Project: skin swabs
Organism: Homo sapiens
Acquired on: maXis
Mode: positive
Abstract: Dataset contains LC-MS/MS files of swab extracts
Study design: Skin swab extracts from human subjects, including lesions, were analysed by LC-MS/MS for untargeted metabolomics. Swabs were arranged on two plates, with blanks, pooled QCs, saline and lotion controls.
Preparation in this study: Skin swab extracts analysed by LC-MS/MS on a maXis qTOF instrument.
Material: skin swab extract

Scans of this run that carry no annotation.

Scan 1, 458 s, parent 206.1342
170.118;1334
188.126;650
189.130;1327
206.137;10000

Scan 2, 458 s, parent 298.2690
83.084;529
89.059;488
109.094;453
111.113;613
115.077;434
145.119;427
151.146;598
219.208;434
239.233;6538
240.239;1127
257.246;10000
258.249;2290
275.256;1687
298.268;1367

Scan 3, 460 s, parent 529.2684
129.087;496
129.127;433
145.075;559
175.134;599
206.145;433
213.103;410
229.214;582
239.089;422
243.173;536
252.163;593
287.254;616
343.199;428
369.241;365
373.213;399
374.260;599
449.401;416
527.485;508
529.275;10000

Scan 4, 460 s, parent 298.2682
95.083;483
145.102;518
173.157;443
239.234;5479
240.236;926
257.247;10000
258.247;2305
276.258;483
298.265;1183

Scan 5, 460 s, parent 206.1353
111.087;1378
166.093;279
188.125;1407
206.139;10000

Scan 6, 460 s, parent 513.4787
96.086;6636
135.111;9653
137.129;9482
157.088;5088
185.898;6206
196.122;5605
215.211;5776
241.022;5776
301.152;5688
309.222;8018
311.080;5259
311.122;5518
341.173;5088
400.770;5776
427.064;5864
491.970;7070
493.409;10000
510.320;5518

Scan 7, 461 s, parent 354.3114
75.023;455
101.040;442
113.076;2050
129.067;579
170.098;485
313.291;2406
314.290;725
331.302;10000
332.305;1831

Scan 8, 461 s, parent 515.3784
133.084;6847
145.119;4386
185.182;4066
191.125;10000
211.118;3424
223.199;4762
229.800;3531
232.139;4600
250.180;5028
257.185;4600
272.194;5028
279.206;4171
288.254;4600
409.325;3638
472.219;4171
473.313;5618
505.657;5885
513.326;3264

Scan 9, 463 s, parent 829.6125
115.111;3274
116.117;1191
117.087;3831
118.089;1312
173.156;10000
174.154;2435
175.130;2964
185.147;1191
231.196;4980
233.176;1326
249.209;1083
285.811;1136
289.234;2896
290.243;1123
407.319;1272
408.332;1110
438.327;1191
826.556;1110

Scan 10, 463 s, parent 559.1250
87.079;892
153.044;382
225.059;393
235.161;446
293.188;517
303.141;393
321.220;423
357.062;399
357.334;405
373.099;534
399.278;346
430.077;446
449.104;569
461.271;411
483.220;552
556.566;358
557.376;470
559.131;10000

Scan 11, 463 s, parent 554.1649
101.059;3079
207.030;1478
223.062;5298
225.040;1552
266.995;1810
281.049;2905
286.008;2365
297.072;1995
341.009;1602
355.068;1835
356.072;1638
371.101;10000
372.107;2266
373.103;1539
471.368;5298
472.369;2795
550.637;1835
551.647;1859

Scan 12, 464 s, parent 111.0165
88.999;7827
97.008;10000
111.017;7827
